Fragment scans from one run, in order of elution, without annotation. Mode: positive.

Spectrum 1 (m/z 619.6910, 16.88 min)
457.1399	999
603.3737	954
436.9711	901
269.0872	793
458.2636	480
283.1860	371
257.0223	352
549.2728	291
447.2512	268
277.0403	259
576.4227	253
406.0531	227
309.0149	225
361.1334	222
601.6246	222
537.2655	208
339.2090	169
498.9969	168
451.3342	168
601.3065	167
616.3663	166
253.0218	166
347.0219	156
435.0026	150
340.1904	150
547.1785	140
450.3029	137
408.0919	130
362.8658	128
573.2404	122
574.3970	115
226.9908	112
332.9556	108
208.9587	108
417.2409	106
264.9905	104

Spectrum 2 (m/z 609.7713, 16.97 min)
607.3851	999
381.0586	639
354.8676	468
591.2820	406
284.8653	380
339.0856	323
592.5579	322
428.1467	288
454.4028	286
387.0620	283
432.9282	267
589.4642	255
566.7712	248
454.1158	246
414.9279	246
589.2407	245
450.2720	244
483.2102	240
290.0219	228
577.2104	219
457.2721	210
268.7811	207
556.0869	197
506.8497	188
417.0842	181
519.3975	180
527.3347	179
367.4001	168
593.1469	167
346.0839	166
495.0528	159
391.0531	156
327.1917	156
551.3060	153
469.1161	149
395.2169	146

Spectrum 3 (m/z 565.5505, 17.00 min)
540.8980	999
478.8683	872
367.0529	745
513.0752	731
491.2542	635
283.0219	426
308.1290	416
473.7714	414
298.8031	406
319.2094	372
548.3190	358
563.2224	350
447.1781	335
282.3344	279
412.8028	254
505.2403	253
347.0527	252
507.1466	250
500.9278	250
519.2330	242
309.1157	232
280.0527	232
424.3024	230
412.1471	218
545.2130	213
463.1479	212
276.9807	202
481.2089	200
439.9970	181
489.1779	176
546.8961	174
548.1151	170
547.1837	167
385.0840	164
229.0214	163
437.1779	161

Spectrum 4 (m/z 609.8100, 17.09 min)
591.4418	999
547.2299	582
355.6780	557
457.1690	527
593.2531	478
586.3973	439
332.0530	433
367.2092	431
591.2033	373
368.9304	368
574.4209	347
589.5590	319
588.9602	316
423.0878	310
588.4282	310
313.1544	310
526.7406	309
482.1779	257
328.0217	254
409.1182	254
286.9280	253
607.4282	252
590.5221	241
338.9907	236
298.0220	229
283.1472	227
581.0588	222
339.9593	209
603.5220	205
592.6501	205
467.1471	204
400.2402	202
319.9026	200
551.1851	188
437.2405	182
561.9307	180

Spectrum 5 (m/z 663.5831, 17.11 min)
551.1951	999
607.3248	789
552.3047	491
495.0885	300
608.3046	205
523.3276	183
496.1253	154
269.1644	133
643.6898	100
501.1748	91
564.3660	83
549.0624	79
507.3689	74
336.9280	69
229.0455	66
489.2416	63
439.1156	62
582.2717	59
543.3725	58
643.3256	57
381.1154	57
481.0836	56
405.0645	55
610.2766	52
284.9145	51
581.1344	50
409.0363	49
579.0219	48
235.0527	45
647.3365	45
216.9909	42
283.1669	40

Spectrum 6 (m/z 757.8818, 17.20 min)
501.2265	999
502.2405	272
613.4556	253
319.0707	216
738.6097	214
603.4329	149
473.2461	139
577.3519	138
503.2450	109
677.4682	92
577.5320	90
445.1526	80
739.2769	71
446.1972	68
320.1922	66
474.9120	64
617.4465	63
604.4191	62
614.4186	60
653.2772	59
709.3132	56
746.4281	56
576.4574	55
578.3398	53
605.3696	52
735.1472	50
387.1789	47
515.0234	47
579.4847	45
651.2540	44
748.4031	44
692.5217	41

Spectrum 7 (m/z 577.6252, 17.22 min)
575.3687	999
521.0525	960
321.1826	690
313.1437	666
557.3850	647
559.0624	626
559.2578	604
259.0974	538
567.5844	493
247.0895	475
447.0490	444
536.0120	441
560.3311	426
248.9434	413
320.9111	386
319.1207	376
571.6806	356
503.4284	342
352.8377	340
404.9593	330
344.9908	318
425.1144	307
476.0539	291
529.8967	286
498.4630	283
530.6152	282
519.4597	270
410.1157	267
495.1349	252
558.4932	251
534.8990	245
548.4281	235
501.2727	233
441.1801	227
342.9907	216
498.1466	211

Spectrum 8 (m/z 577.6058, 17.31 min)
575.3948	999
265.0375	868
554.0529	562
313.0737	556
568.3973	553
552.8481	489
435.0532	464
227.1158	375
515.3343	362
175.0841	362
531.1791	361
324.1156	349
558.8894	346
251.1781	342
562.1780	333
541.2100	325
507.3344	305
376.8039	270
496.1786	256
503.4592	249
569.3373	246
532.2362	240
557.2749	237
566.0222	226
414.1161	225
277.7719	225
277.1154	224
373.2091	221
534.8967	215
269.1154	213
347.0589	200
343.0164	199
560.0852	193
371.9003	192
256.0219	180
352.0842	171

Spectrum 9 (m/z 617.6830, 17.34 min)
535.1267	999
361.0360	265
339.1753	255
313.1791	239
606.8657	231
538.1074	222
601.9823	204
539.1609	197
572.1007	166
534.5417	161
536.0459	141
332.9764	140
360.1163	116
405.9594	115
284.0216	104
571.7111	104
335.2031	103
537.0892	98
506.1779	97
497.2099	93
522.0531	87
578.7426	87
320.1157	86
589.3037	83
279.1465	81
587.5222	80
361.2283	77
296.2405	74
571.3046	71
573.4902	70
557.2405	68
586.6782	65
598.2101	64
551.3974	62
577.3975	61
596.9515	59

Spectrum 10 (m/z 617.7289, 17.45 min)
538.2738	999
596.4193	939
587.3033	928
535.1931	710
529.1470	624
599.3990	617
555.5223	590
596.8052	501
339.1501	477
573.3342	458
537.4160	435
279.2092	351
582.9609	342
250.2092	341
502.1780	326
555.9932	317
183.2094	310
338.9341	306
597.4774	299
308.9586	298
572.4689	294
402.9590	276
568.4280	269
360.1158	264
571.0220	233
576.0917	222
575.6467	221
520.3041	216
577.5214	204
380.1473	194
600.3024	190
187.1783	184
249.0214	174
557.1462	170
613.0837	167
334.3343	164

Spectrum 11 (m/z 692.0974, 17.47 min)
551.4268	999
549.4250	665
550.4796	278
644.4375	123
571.3037	62
572.3370	62
645.3987	49

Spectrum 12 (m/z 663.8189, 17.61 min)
523.4139	999
551.2405	870
607.3861	785
552.1454	307
495.1179	248
496.1501	232
608.3468	230
646.6025	90
495.2426	77
549.0604	72
416.9319	65
641.4620	52
618.1158	51
549.1978	47
337.1440	47
616.1786	47

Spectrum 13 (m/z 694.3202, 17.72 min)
551.4263	999
410.0209	463
552.4381	451
429.9749	383
335.9739	304
663.4312	113
408.0718	112
648.3644	96
673.7649	95
336.9906	63
411.0037	62
402.8335	61
379.9353	57
308.0339	55
309.8286	51
310.0579	49
404.0734	46
353.9988	46
392.0095	42

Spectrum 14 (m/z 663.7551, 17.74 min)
551.2434	999
523.3618	996
607.2582	897
495.1522	536
552.2003	422
607.5327	257
608.3392	249
496.0618	228
647.4576	128
608.9961	76
549.2377	70
521.3036	58
339.0843	54
622.4905	44
616.4907	44
608.5497	41
406.3996	41
648.1903	40

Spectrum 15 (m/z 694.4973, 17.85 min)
551.4040	999
335.9736	724
410.0550	719
429.9366	424
334.0373	243
552.3501	197
410.9379	160
402.9963	128
309.9529	111
336.9589	86
408.0357	85
293.9024	81
291.9649	80
384.0218	80
503.1161	75
637.9605	70
402.4968	68
646.3824	67
225.9937	66
572.3490	65
357.0653	62
405.9278	58
553.3883	55
428.0039	54
592.3657	54
311.1052	53
456.0231	51
648.3848	48
674.5532	47
369.3705	46
443.4939	46
405.2405	46
308.9280	45
554.6119	45
577.5222	43
469.5529	43

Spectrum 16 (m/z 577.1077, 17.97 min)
432.9905	999
183.1154	525
223.1157	502
574.1483	353
508.7104	350
332.2092	348
515.6154	317
529.8651	313
511.8034	244
321.1168	221
494.9274	182
235.9896	178
333.9894	158
456.1458	136
514.4103	115
553.3412	93
356.0804	44
536.0200	40

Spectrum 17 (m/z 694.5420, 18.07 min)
410.0441	999
551.4623	793
429.9830	737
310.0757	530
335.9781	394
403.3343	322
662.4288	258
307.8344	253
428.4283	238
646.0952	238
552.4657	235
630.4286	228
481.5219	199
227.9592	182
419.8966	180
429.7525	173
648.3904	155
410.9135	152
315.9582	144
690.2173	130
636.4055	127
337.8968	126
550.3915	122
332.1486	120
593.9902	116
277.9673	115
195.9280	112
600.8656	112
407.8341	98
336.2866	88
614.2092	86
363.2404	83
333.9591	81
619.4035	78
613.0533	75
276.8027	73

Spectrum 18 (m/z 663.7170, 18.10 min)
551.2628	999
607.2559	882
552.2409	513
608.3381	476
495.0393	426
503.4276	126
450.0085	106
520.3306	98
550.8384	90
647.4609	73
551.5679	72
610.3344	69
496.0772	61
607.7029	55
549.2317	52
586.9907	51
618.2781	49
545.3655	47
637.1150	47
645.4279	46
235.9280	45
291.9593	43
618.0842	42
570.8973	40

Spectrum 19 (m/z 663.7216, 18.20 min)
551.2074	999
607.2168	691
608.2914	312
552.1923	267
607.4086	204
496.1709	195
495.0923	139
523.3729	94
336.0365	81
552.3933	59
495.2728	58
347.0079	56
647.3506	56
598.9289	50
592.8030	47
643.7092	45
590.4385	44
607.6243	43
553.6783	43
619.6784	40
492.6577	40

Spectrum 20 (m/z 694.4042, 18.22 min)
410.0006	999
551.3630	611
669.2946	516
553.8454	486
429.8658	430
645.8320	410
552.5507	303
647.9591	299
682.1486	298
335.9514	258
688.6788	256
329.9283	234
353.8345	216
225.9592	209
309.9841	207
675.3013	198
281.1467	195
656.1158	189
611.7095	186
553.2400	157
408.1512	152
484.2113	145
251.1330	144
233.9595	139
561.6170	135
630.8964	135
674.2093	132
685.6202	131
659.7418	128
390.4590	125
268.1153	119
646.2474	116
661.2721	111
519.2113	110
428.1801	108
551.7543	107

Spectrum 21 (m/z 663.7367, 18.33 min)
607.3597	999
551.1958	675
495.1345	427
552.2431	302
608.3561	248
496.1342	151
606.9894	147
647.4543	99
648.3696	73
636.4904	65
491.2034	63
550.6964	59
641.4830	55
551.8469	55
588.2124	54
645.1786	53
647.1873	48
615.8658	44
496.4384	42
265.0213	42
452.0219	42

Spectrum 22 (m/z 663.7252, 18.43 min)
607.2742	999
551.1991	640
552.2552	380
608.3196	304
495.0396	210
647.3724	185
496.1024	144
474.0844	78
618.3968	75
473.3972	71
598.4930	67
492.2143	64
470.3968	59
553.3660	57
523.8350	54
380.1160	50
405.9910	47
598.8699	43
386.1476	40

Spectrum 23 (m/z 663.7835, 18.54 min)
607.2756	999
551.1382	400
552.2534	279
495.1256	251
647.3312	142
551.3435	108
608.4557	96
608.2720	77
495.9209	73
552.6759	64
496.0807	64
492.8275	52
492.3350	46

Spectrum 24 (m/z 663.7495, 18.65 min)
551.1737	999
607.3459	796
608.2772	360
496.1667	312
495.2257	255
552.2153	203
648.4338	70
653.5223	62
496.5687	58
580.0533	55
475.3032	52
497.0857	48
472.9595	44
522.0491	41

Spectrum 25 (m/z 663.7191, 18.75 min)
607.2766	999
551.2012	845
552.2460	373
607.3882	225
495.1440	180
608.3335	176
496.0480	167
494.9301	158
369.1467	156
551.3633	143
473.6781	103
496.2250	103
621.2719	93
492.3032	89
634.0232	64
563.8140	59
580.7098	52
349.9288	50
536.8353	50
641.9321	49
647.3714	49
335.9594	49
522.6923	46
387.2095	44
358.1202	43
642.3467	42
549.2710	42

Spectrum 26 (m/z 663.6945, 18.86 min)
607.3004	999
551.1174	450
495.2358	365
608.2124	213
552.2797	141
608.5266	141
573.6473	125
648.4485	81
476.7093	80
553.0533	64
652.4596	58
647.3808	54
551.2952	50
615.7729	49
500.8070	45
335.1157	44
493.3121	44

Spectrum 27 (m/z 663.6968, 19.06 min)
551.2368	999
607.3478	484
495.1202	253
552.2362	243
496.1029	212
608.2692	197
607.9290	95
606.8252	74
605.9592	44

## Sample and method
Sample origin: Fungi
Instrument: amaZon X
Preparation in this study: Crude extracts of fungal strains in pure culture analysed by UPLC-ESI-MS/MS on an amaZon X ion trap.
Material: crude extract of pure fungal culture
Method: UPLC-ESI-MS/MS, amaZon X
Setting: root endosphere isolate
Study: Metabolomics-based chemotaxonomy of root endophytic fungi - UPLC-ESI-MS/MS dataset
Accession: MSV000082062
